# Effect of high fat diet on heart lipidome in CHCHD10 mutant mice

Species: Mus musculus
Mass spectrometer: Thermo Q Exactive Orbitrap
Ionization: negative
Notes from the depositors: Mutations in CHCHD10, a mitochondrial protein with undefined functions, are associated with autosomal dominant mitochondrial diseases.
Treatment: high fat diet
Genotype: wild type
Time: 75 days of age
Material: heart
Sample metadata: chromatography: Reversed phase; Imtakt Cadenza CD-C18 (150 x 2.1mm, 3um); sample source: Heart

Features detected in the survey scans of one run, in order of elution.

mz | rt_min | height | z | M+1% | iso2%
1453.150 | 23.07 | 1.3e5 | - | - | -
453.287 | 23.07 | 1.2e5 | - | - | -
1478.817 | 23.07 | 1.1e5 | - | - | -
1479.206 | 23.07 | 1.0e5 | - | - | -
1479.169 | 23.07 | 7.2e4 | - | - | -
369.505 | 23.07 | 4.5e4 | - | - | -
784.704 | 23.07 | 4.1e4 | - | - | -
851.485 | 23.07 | 3.8e4 | - | - | -
794.622 | 23.09 | 4.5e5 | 1 | 53 | 18
793.615 | 23.09 | 6.8e4 | - | - | -
242.177 | 23.09 | 4.3e4 | - | - | -
754.693 | 23.09 | 4.2e4 | - | - | -
308.998 | 23.10 | 3.7e4 | - | - | -
722.667 | 23.12 | 1.4e5 | 1 | 52 | -
1242.905 | 23.12 | 1.3e5 | 1 | 74 | 42
1510.012 | 23.12 | 9.2e4 | 1 | 92 | -
271.228 | 23.12 | 3.9e4 | - | - | -
1555.042 | 23.12 | 3.8e4 | - | - | -
1466.005 | 23.14 | 4.6e5 | 1 | 89 | -
1440.000 | 23.14 | 1.7e5 | 1 | 81 | -
380.272 | 23.14 | 6.9e4 | - | - | -
1413.986 | 23.14 | 5.9e4 | 1 | 79 | -
680.656 | 23.14 | 5.8e4 | 1 | 40 | -
1448.116 | 23.14 | 4.4e4 | 1 | 82 | -
1567.972 | 23.14 | 3.9e4 | - | - | -
1459.998 | 23.16 | 4.8e5 | 1 | 81 | -
1531.042 | 23.16 | 1.0e5 | - | - | -
847.661 | 23.16 | 6.1e4 | 1 | 75 | -
959.938 | 23.16 | 4.9e4 | 1 | 51 | -
451.293 | 23.16 | 4.7e4 | - | - | -
1367.982 | 23.16 | 3.8e4 | - | - | -
1409.984 | 23.18 | 2.6e5 | 1 | 96 | 44
1492.029 | 23.18 | 1.2e5 | 1 | 94 | 56
1100.827 | 23.20 | 4.0e5 | 1 | 74 | 31
843.854 | 23.20 | 1.7e5 | 1 | 52 | 13
1375.965 | 23.20 | 8.4e4 | 1 | 57 | -
309.171 | 23.20 | 5.2e4 | - | - | -
1117.816 | 23.20 | 4.1e4 | 1 | 57 | -
1436.003 | 23.22 | 5.5e5 | 1 | 89 | -
236.106 | 23.22 | 1.2e5 | - | - | -
689.005 | 23.22 | 1.0e5 | - | - | -
920.771 | 23.22 | 4.7e4 | 1 | 80 | -
1453.818 | 23.22 | 4.2e4 | - | - | -
915.912 | 23.24 | 4.6e4 | 1 | 71 | -
1076.827 | 23.26 | 1.9e5 | 1 | 67 | 26
768.709 | 23.26 | 9.5e4 | 1 | 54 | -
724.683 | 23.26 | 7.0e4 | 1 | 62 | -
946.788 | 23.26 | 4.2e4 | 1 | 83 | -
1465.971 | 23.28 | 3.4e5 | - | - | -
1512.031 | 23.28 | 1.5e5 | 1 | 83 | 56
1532.050 | 23.28 | 6.2e4 | - | - | -
1114.843 | 23.28 | 4.6e4 | 1 | 58 | -
1226.910 | 23.30 | 2.9e5 | 1 | 73 | 33
1442.014 | 23.30 | 1.3e5 | 1 | 71 | 34
1166.992 | 23.30 | 4.6e4 | - | - | -
846.757 | 23.30 | 4.2e4 | - | - | -
1052.828 | 23.32 | 9.8e4 | 1 | 71 | -
1469.029 | 23.32 | 7.9e4 | 1 | 37 | -
1415.998 | 23.32 | 6.2e4 | 1 | 76 | -
601.896 | 23.32 | 5.9e4 | - | - | -
1463.020 | 23.34 | 1.8e5 | - | - | -
326.188 | 23.34 | 1.7e5 | - | - | -
1489.034 | 23.34 | 1.6e5 | 1 | 52 | -
632.887 | 23.34 | 7.2e4 | - | - | -
633.886 | 23.36 | 8.1e4 | - | - | -
881.478 | 23.36 | 7.1e4 | - | - | -
1495.046 | 23.36 | 5.2e4 | - | - | -
600.897 | 23.36 | 4.4e4 | - | - | -
1537.968 | 23.36 | 3.9e4 | - | - | -
1438.015 | 23.38 | 3.0e5 | 1 | 73 | -
602.892 | 23.38 | 9.7e4 | 1 | 46 | 34
1534.951 | 23.38 | 6.2e4 | 1 | 79 | -
1441.034 | 23.38 | 5.8e4 | - | - | -
634.882 | 23.40 | 2.1e5 | 1 | 41 | 27
265.148 | 23.40 | 1.4e5 | 1 | 14 | -
1465.038 | 23.40 | 1.1e5 | - | - | -
885.902 | 23.40 | 1.0e5 | 1 | 71 | 25
782.725 | 23.40 | 6.1e4 | 1 | 39 | -
298.157 | 23.40 | 5.2e4 | - | - | -
1515.055 | 23.40 | 4.3e4 | - | - | -
766.540 | 23.42 | 2.9e5 | - | - | -
790.540 | 23.42 | 2.8e5 | 1 | 47 | -
774.545 | 23.42 | 1.6e5 | 1 | 44 | -
854.593 | 23.42 | 1.2e5 | 1 | 64 | 27
830.594 | 23.42 | 9.3e4 | 1 | 46 | -
878.593 | 23.42 | 8.5e4 | 1 | 52 | -
746.515 | 23.42 | 8.1e4 | - | - | -
804.577 | 23.42 | 7.1e4 | 1 | 51 | -
831.661 | 23.42 | 6.9e4 | - | - | -
776.560 | 23.42 | 6.5e4 | - | - | -
750.545 | 23.42 | 6.4e4 | - | - | -
859.692 | 23.42 | 5.2e4 | - | - | -
742.541 | 23.42 | 4.5e4 | - | - | -
793.558 | 23.42 | 4.5e4 | - | - | -
1458.042 | 23.44 | 2.6e5 | - | - | -
1128.860 | 23.44 | 1.2e5 | 1 | 75 | 35
1484.048 | 23.44 | 9.5e4 | - | - | -
1509.063 | 23.46 | 1.2e5 | 1 | 47 | -
1533.942 | 23.46 | 5.0e4 | - | - | -
1536.965 | 23.46 | 4.8e4 | - | - | -
